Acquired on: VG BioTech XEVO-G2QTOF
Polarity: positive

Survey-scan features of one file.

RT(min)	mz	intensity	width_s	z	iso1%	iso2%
13.15	149.930	1.6e2	4	-	-	-
13.15	145.932	1.5e2	5	-	-	-
13.15	236.938	1.3e2	7	-	-	-
13.15	90.505	1.2e2	2	-	-	-
13.17	275.890	2.1e2	10	-	-	-
13.17	200.970	1.6e2	6	-	-	-
13.17	112.953	1.1e2	12	-	-	-
13.18	156.965	3.6e2	22	-	-	-
13.18	114.968	1.4e2	8	-	-	-
13.18	223.985	1.2e2	7	-	-	-
13.19	176.972	1.1e2	10	-	-	-
13.23	129.953	1.9e2	6	-	-	-
13.25	258.880	2.0e2	6	-	-	-
13.25	131.967	1.8e2	4	-	-	-
13.25	276.895	1.5e2	5	-	-	-
13.25	111.986	1.4e2	5	-	-	-
13.26	303.882	1.8e2	5	-	-	-
13.26	140.989	1.4e2	7	-	-	-
13.26	169.961	1.2e2	8	-	-	-
13.27	142.959	3.5e2	11	-	-	-
13.27	112.019	2.0e2	6	-	-	-
13.27	187.956	1.6e2	8	-	-	-
13.27	184.961	1.6e2	3	-	-	-
13.27	227.983	1.5e2	7	-	-	-
13.27	111.968	1.3e2	4	-	-	-
13.27	125.985	1.1e2	19	-	-	-
13.29	241.882	2.8e2	3	-	-	-
13.29	147.971	1.4e2	3	-	-	-
13.29	141.984	1.3e2	2	-	-	-
13.30	186.979	3.3e2	7	-	-	-
13.30	131.973	1.1e2	7	-	-	-
13.31	186.985	2.1e2	5	-	-	-
13.31	140.961	1.5e2	3	-	-	-
13.32	258.883	3.5e2	9	-	-	-
13.32	158.004	1.0e2	4	-	-	-
13.32	142.962	2.8e2	11	-	-	-
13.33	169.973	3.7e2	8	-	-	-
13.33	156.971	1.4e2	4	-	-	-
13.33	184.955	1.3e2	5	-	-	-
13.37	163.940	2.9e2	7	-	-	-
13.37	142.954	1.9e2	4	-	-	-
13.37	142.967	1.4e2	6	-	-	-
13.37	114.971	1.4e2	5	-	-	-
13.37	137.963	1.1e2	5	-	-	-
13.38	140.997	1.7e2	7	-	-	-
13.39	96.964	1.4e2	6	-	-	-
13.41	183.986	1.7e2	11	-	-	-
13.41	146.938	1.4e2	2	-	-	-
13.41	114.967	1.3e2	4	-	-	-
13.41	118.944	3.4e2	5	-	-	-
13.41	158.000	2.7e2	2	-	-	-
13.41	276.893	1.5e2	4	-	-	-
13.41	303.888	1.4e2	10	-	-	-
13.41	201.956	1.1e2	3	-	-	-
13.42	202.951	3.2e2	4	-	-	-
13.42	89.506	3.0e2	3	-	-	-
13.42	149.935	1.2e2	5	-	-	-
13.42	153.130	1.1e2	5	-	-	-
13.43	111.984	1.9e2	4	-	-	-
13.44	182.963	2.3e2	3	-	-	-
13.44	202.947	1.4e2	4	-	-	-
13.44	139.990	1.0e2	6	-	-	-
13.45	126.954	1.2e2	6	-	-	-
13.46	137.965	2.0e2	2	-	-	-
13.46	184.964	1.1e2	7	-	-	-
13.47	186.981	2.6e2	12	-	-	-
13.47	259.894	1.1e2	6	-	-	-
13.48	182.959	2.5e2	6	1	21	-
13.48	199.986	1.9e2	9	-	-	-
13.53	145.955	2.9e2	16	-	-	-
13.53	157.974	1.5e2	4	-	-	-
13.53	187.970	1.1e2	2	-	-	-
13.53	241.887	2.2e2	9	-	-	-
13.53	169.973	1.4e2	4	-	-	-
13.53	140.992	1.4e2	6	-	-	-
13.54	164.948	1.6e2	8	-	-	-
13.54	131.972	1.2e2	3	-	-	-
13.55	172.977	1.6e2	16	-	-	-
13.56	187.957	2.4e2	7	-	-	-
13.57	182.962	2.6e2	4	-	-	-
13.57	275.886	1.6e2	8	-	-	-
13.57	158.006	1.2e2	4	-	-	-
13.57	164.944	1.1e2	3	-	-	-
13.58	200.974	1.3e2	3	-	-	-
13.59	235.869	1.9e2	3	-	-	-
13.59	154.965	1.7e2	5	-	-	-
13.59	184.961	1.4e2	2	-	-	-
13.60	154.990	1.7e2	9	-	-	-
13.60	131.970	1.3e2	5	-	-	-
13.61	184.990	3.0e2	3	-	-	-
13.61	107.949	2.7e2	6	-	-	-
13.62	258.886	3.0e2	8	1	23	-
13.62	163.964	1.3e2	4	-	-	-
13.62	141.935	1.1e2	5	-	-	-
13.62	276.895	1.1e2	7	-	-	-
13.65	164.948	2.1e2	5	-	-	-
13.66	154.969	1.8e2	5	-	-	-
13.66	131.974	1.5e2	2	-	-	-
13.68	182.961	2.8e2	4	-	-	-
13.68	116.947	1.3e2	2	-	-	-
13.68	161.973	1.8e2	4	-	-	-
13.69	140.997	1.6e2	7	-	-	-
13.69	171.997	1.3e2	3	-	-	-
13.70	89.940	1.7e2	2	-	-	-
13.70	171.989	1.6e2	7	-	-	-
13.70	186.976	1.3e2	3	-	-	-
13.70	111.968	1.2e2	2	-	-	-
13.71	187.963	2.6e2	7	-	-	-
13.72	258.877	1.1e2	3	-	-	-
13.72	172.972	1.4e2	1	-	-	-
13.72	184.961	1.1e2	2	-	-	-
13.73	281.046	1.0e2	4	-	-	-
13.74	246.863	1.9e2	1	-	-	-
13.74	116.948	1.6e2	3	-	-	-
13.75	117.934	3.1e2	7	-	-	-
13.75	156.965	2.2e2	2	-	-	-
13.75	145.923	1.7e2	4	-	-	-
13.75	263.865	1.9e2	7	-	-	-
13.75	182.958	1.8e2	1	-	-	-
13.76	235.871	1.4e2	8	-	-	-
13.77	107.949	2.7e2	4	-	-	-
13.77	154.994	1.4e2	4	-	-	-
13.80	131.928	1.2e2	7	-	-	-
13.80	140.999	1.1e2	4	-	-	-
13.80	186.948	1.9e2	4	-	-	-
13.80	258.884	1.8e2	4	-	-	-
13.81	172.979	1.5e2	6	-	-	-
13.81	107.954	1.3e2	3	-	-	-
13.81	235.863	1.1e2	4	-	-	-
13.81	171.992	1.6e2	8	-	-	-
13.82	287.883	1.3e2	1	-	-	-
13.82	133.951	1.1e2	1	-	-	-
13.82	136.956	2.9e2	5	-	-	-
13.82	161.969	2.5e2	20	-	-	-
13.83	172.992	1.1e2	2	-	-	-
13.84	164.946	2.1e2	9	-	-	-
13.84	154.965	1.7e2	7	-	-	-
13.84	161.967	1.6e2	5	-	-	-
13.84	183.963	1.2e2	2	-	-	-
13.84	126.972	1.1e2	3	-	-	-
13.85	142.989	1.4e2	1	-	-	-
13.85	180.986	1.2e2	3	-	-	-
13.85	169.978	1.6e2	2	-	-	-
13.87	258.880	1.4e2	3	-	-	-
13.87	137.963	1.3e2	2	-	-	-
13.87	169.966	1.1e2	2	-	-	-
13.87	258.889	1.8e2	2	-	-	-
13.88	187.966	2.0e2	4	-	-	-
13.88	277.862	1.0e2	3	-	-	-
13.88	184.989	3.2e2	2	-	-	-
13.89	97.969	3.5e2	6	1	7	17
13.89	145.954	2.6e2	4	-	-	-
13.89	187.961	2.4e2	8	1	18	-
13.90	172.975	2.0e2	2	-	-	-
13.90	191.939	1.3e2	4	-	-	-
13.90	223.060	1.0e2	3	-	-	-
13.91	164.948	3.0e2	12	-	-	-
13.91	146.941	2.3e2	4	-	-	-
13.91	140.996	1.1e2	2	-	-	-
13.91	182.964	1.7e2	7	-	-	-
13.92	184.982	1.6e2	6	-	-	-
13.92	145.959	1.4e2	2	-	-	-
13.95	111.021	2.1e2	5	-	-	-
13.95	154.966	2.3e2	5	-	-	-
13.96	242.882	1.2e2	2	-	-	-
13.96	116.946	1.1e2	4	-	-	-
13.97	156.967	3.1e2	2	-	-	-
13.97	164.945	2.6e2	4	-	-	-
13.97	97.968	2.4e2	6	-	-	-
13.97	186.983	1.3e2	3	-	-	-
13.97	275.887	1.1e2	5	-	-	-
13.98	100.932	1.4e2	8	-	-	-
13.98	161.972	2.3e2	2	-	-	-
13.98	184.985	2.2e2	3	-	-	-
13.98	119.943	1.4e2	3	-	-	-
13.98	187.956	1.3e2	3	-	-	-
13.99	131.973	2.1e2	2	-	-	-
13.99	182.958	1.8e2	2	1	19	-
14.00	171.149	1.4e2	2	-	-	-
14.00	183.988	1.3e2	2	-	-	-
14.00	97.972	3.0e2	3	-	-	-
14.00	154.989	2.2e2	2	-	-	-
14.00	111.966	1.3e2	2	-	-	-
14.01	184.991	2.0e2	7	-	-	-
14.02	258.885	1.9e2	3	-	-	-
14.02	140.994	1.3e2	7	-	-	-
14.03	154.968	1.9e2	3	-	-	-
14.04	128.971	1.4e2	3	-	-	-
14.04	169.978	1.1e2	3	-	-	-
14.04	139.986	1.2e2	6	-	-	-
14.05	89.942	1.1e2	2	-	-	-
14.06	263.865	1.1e2	8	-	-	-
14.07	241.885	2.4e2	8	-	-	-
14.07	258.886	1.6e2	5	-	-	-
14.07	149.934	1.3e2	5	-	-	-
14.10	187.960	2.0e2	4	-	-	-
14.10	171.993	1.4e2	8	-	-	-
14.11	131.931	1.1e2	8	-	-	-
14.12	145.951	1.2e2	5	-	-	-
14.13	136.958	1.1e2	2	-	-	-
14.14	187.964	3.0e2	4	-	-	-
14.14	241.883	1.6e2	4	-	-	-
14.15	142.957	2.7e2	3	-	-	-
14.15	96.961	1.9e2	3	-	-	-
14.16	202.957	1.0e2	2	-	-	-
14.17	154.987	2.2e2	3	-	-	-
14.17	258.888	1.7e2	4	-	-	-
14.18	147.930	1.4e2	1	-	-	-
14.19	182.961	1.7e2	2	-	-	-
14.19	89.941	1.4e2	3	-	-	-
14.19	111.968	1.1e2	2	-	-	-
14.19	171.991	1.4e2	4	-	-	-
14.19	107.952	1.2e2	2	-	-	-
14.20	187.959	2.3e2	2	-	-	-
14.20	156.967	1.9e2	3	-	-	-
14.21	142.960	3.3e2	12	-	-	-
14.21	183.986	1.4e2	4	-	-	-
14.21	89.939	1.3e2	2	-	-	-
14.21	184.962	1.6e2	5	-	-	-
14.22	154.966	1.3e2	3	-	-	-
14.22	154.991	1.7e2	7	-	-	-
14.22	303.888	1.2e2	3	-	-	-
14.22	171.151	1.0e2	3	-	-	-
14.25	186.982	1.3e2	4	-	-	-
14.26	97.969	3.5e2	4	-	-	-
14.26	156.964	2.0e2	6	-	-	-
14.26	241.883	1.5e2	5	-	-	-
14.27	139.961	2.6e2	1	-	-	-
14.27	164.943	1.4e2	5	-	-	-
14.27	275.888	1.1e2	2	-	-	-
14.27	145.930	2.9e2	8	-	-	-
14.27	107.951	2.7e2	3	-	-	-
14.27	146.941	2.1e2	1	1	18	-
14.27	145.954	1.6e2	5	-	-	-
14.28	96.961	1.9e2	5	-	-	-
14.28	117.934	3.5e2	6	-	-	-
14.28	258.888	2.8e2	1	-	-	-
14.29	161.970	2.1e2	1	-	-	-
14.29	182.962	1.7e2	2	-	-	-
14.29	235.869	1.6e2	2	-	-	-
14.30	171.997	1.9e2	2	-	-	-
14.31	136.949	2.7e2	3	-	-	-
14.31	142.963	2.0e2	3	-	-	-
14.31	154.969	1.6e2	3	-	-	-
14.31	184.957	1.7e2	2	-	-	-
14.32	97.968	2.4e2	2	-	-	-
14.32	223.067	1.2e2	1	-	-	-
14.32	153.125	1.1e2	4	-	-	-
14.33	145.926	2.8e2	2	-	-	-
14.33	136.955	2.0e2	8	-	-	-
14.33	171.989	1.6e2	2	-	-	-
14.33	172.978	1.4e2	5	-	-	-
14.33	128.971	1.6e2	8	-	-	-
14.33	199.988	1.6e2	2	-	-	-
14.34	154.987	1.4e2	5	-	-	-
14.34	241.886	1.0e2	8	-	-	-
14.35	117.936	3.0e2	3	-	-	-
14.35	171.994	2.1e2	3	-	-	-
14.35	184.957	1.9e2	1	-	-	-
14.35	275.886	1.3e2	4	-	-	-
14.35	164.948	1.3e2	4	-	-	-
14.35	133.949	1.2e2	10	-	-	-
14.35	163.964	1.1e2	3	-	-	-
14.37	161.970	1.5e2	6	-	-	-
14.38	258.884	1.4e2	3	-	-	-
14.40	263.862	1.1e2	4	-	-	-
14.41	169.977	1.8e2	5	-	-	-
14.41	187.959	1.6e2	6	-	-	-
14.41	97.971	1.3e2	3	-	-	-
14.41	114.972	1.1e2	2	-	-	-
14.42	145.929	3.6e2	5	-	-	-
14.42	146.938	2.2e2	5	-	-	-
14.42	199.986	1.4e2	4	-	-	-
14.42	156.962	2.3e2	2	-	-	-
14.42	164.945	1.4e2	4	-	-	-
14.43	107.950	3.2e2	10	-	-	-
14.43	139.989	1.2e2	3	-	-	-
14.44	142.963	1.5e2	6	-	-	-
14.44	156.970	1.8e2	2	-	-	-
14.45	182.963	2.1e2	5	-	-	-
14.45	154.966	1.4e2	3	-	-	-
14.45	154.989	1.3e2	2	-	-	-
14.46	142.958	2.1e2	3	-	-	-
14.46	187.964	1.7e2	3	-	-	-
14.46	171.989	1.5e2	3	-	-	-
14.46	241.892	1.5e2	3	-	-	-
14.47	156.966	1.6e2	1	-	-	-
14.48	171.993	2.1e2	4	-	-	-
14.48	262.861	1.1e2	2	-	-	-
14.49	140.960	1.2e2	3	-	-	-
14.49	112.956	1.0e2	2	-	-	-
14.49	156.969	2.2e2	3	-	-	-
14.49	187.960	1.6e2	3	-	-	-
14.49	136.958	1.5e2	2	-	-	-
14.50	258.886	1.3e2	3	-	-	-
14.50	183.988	1.1e2	5	-	-	-
14.51	136.952	1.8e2	3	-	-	-
14.51	275.884	1.4e2	4	-	-	-
14.52	164.945	1.4e2	6	-	-	-
14.52	129.958	1.2e2	4	-	-	-
14.52	158.004	1.1e2	4	-	-	-
14.52	169.979	1.7e2	6	-	-	-
14.52	133.949	1.7e2	3	-	-	-
14.52	153.126	1.1e2	8	-	-	-
14.53	161.970	1.7e2	4	-	-	-
14.53	223.065	1.3e2	4	-	-	-
14.53	169.972	1.3e2	4	-	-	-
14.53	142.991	1.0e2	3	-	-	-
14.56	156.967	2.8e2	3	-	-	-
14.56	258.889	1.6e2	3	-	-	-
14.56	163.962	1.3e2	3	-	-	-
14.56	96.961	2.2e2	6	-	-	-
14.56	154.964	1.5e2	5	-	-	-
14.57	145.927	3.3e2	10	-	-	-
14.57	154.968	1.3e2	5	-	-	-
14.57	280.872	1.1e2	2	-	-	-
14.57	149.932	1.1e2	13	-	-	-
14.58	158.001	1.1e2	1	-	-	-
14.59	139.963	3.4e2	3	-	-	-
14.59	117.935	3.2e2	3	-	-	-
14.59	146.936	2.6e2	5	-	-	-
14.59	97.968	2.4e2	2	-	-	-
14.59	156.967	2.2e2	5	-	-	-
14.59	128.971	1.2e2	3	-	-	-
14.59	172.001	1.0e2	2	-	-	-
14.60	149.928	1.2e2	2	-	-	-
14.61	146.958	1.2e2	2	-	-	-
14.61	148.976	1.1e2	4	-	-	-
14.62	158.005	1.3e2	4	-	-	-
14.62	200.978	1.0e2	5	-	-	-
14.62	199.988	1.3e2	4	-	-	-
14.63	171.991	1.6e2	4	-	-	-
14.63	136.955	1.3e2	4	-	-	-
14.63	142.960	2.2e2	3	-	-	-
14.64	139.966	2.8e2	3	-	-	-
14.64	187.961	2.6e2	3	-	-	-
14.64	161.968	1.8e2	2	-	-	-
14.64	131.970	1.7e2	1	-	-	-
14.64	154.990	1.6e2	4	-	-	-
14.64	112.955	1.4e2	1	-	-	-
14.65	199.982	1.4e2	2	-	-	-
14.65	154.966	1.1e2	5	-	-	-
14.65	182.958	1.8e2	2	-	-	-
14.65	89.941	1.5e2	5	-	-	-
14.65	169.978	1.1e2	2	-	-	-
14.66	263.864	1.3e2	4	-	-	-
14.67	164.946	1.6e2	1	-	-	-
14.68	140.993	1.5e2	3	-	-	-
14.68	157.970	1.1e2	4	-	-	-
14.71	96.962	1.6e2	4	-	-	-
14.71	133.950	1.2e2	3	-	-	-
14.72	171.994	1.6e2	5	-	-	-
14.73	199.987	1.2e2	6	-	-	-
14.74	136.956	1.6e2	2	-	-	-
14.74	146.939	2.0e2	7	-	-	-
14.74	182.965	1.5e2	2	-	-	-
14.74	154.988	1.0e2	6	-	-	-
14.75	186.982	2.1e2	2	-	-	-
14.75	89.939	1.1e2	2	-	-	-
14.76	140.998	1.4e2	3	-	-	-
14.76	163.961	1.2e2	3	-	-	-
14.77	241.886	1.9e2	3	-	-	-
14.77	208.947	1.4e2	3	-	-	-
14.78	171.989	1.6e2	3	-	-	-
14.78	187.958	1.6e2	4	-	-	-
14.78	186.984	1.2e2	2	-	-	-
14.79	156.964	2.0e2	6	1	20	-
14.79	187.965	1.6e2	2	-	-	-
14.81	182.961	1.9e2	4	-	-	-
14.81	145.930	3.3e2	10	-	-	-
14.81	236.939	1.1e2	5	-	-	-
14.82	275.886	1.3e2	5	-	-	-
14.86	199.992	1.1e2	4	-	-	-
14.87	258.884	1.7e2	3	-	-	-
14.88	187.960	1.9e2	4	-	-	-
14.88	153.127	1.7e2	2	-	-	-
14.88	128.971	1.2e2	2	-	-	-
14.88	241.884	1.7e2	2	-	-	-
14.89	186.985	1.3e2	2	-	-	-
14.89	169.972	1.2e2	5	-	-	-
14.89	149.934	1.0e2	2	-	-	-
14.90	182.958	1.3e2	6	-	-	-
14.90	140.995	1.2e2	3	-	-	-
14.90	184.960	1.2e2	3	-	-	-
14.91	158.001	1.4e2	3	-	-	-
14.91	143.954	2.9e2	3	-	-	-
14.91	186.981	1.3e2	2	-	-	-
14.93	159.962	1.9e2	4	-	-	-
14.93	153.954	1.2e2	2	-	-	-
14.93	142.963	2.1e2	2	-	-	-
14.94	161.969	1.9e2	1	-	-	-
14.95	187.961	1.4e2	2	-	-	-
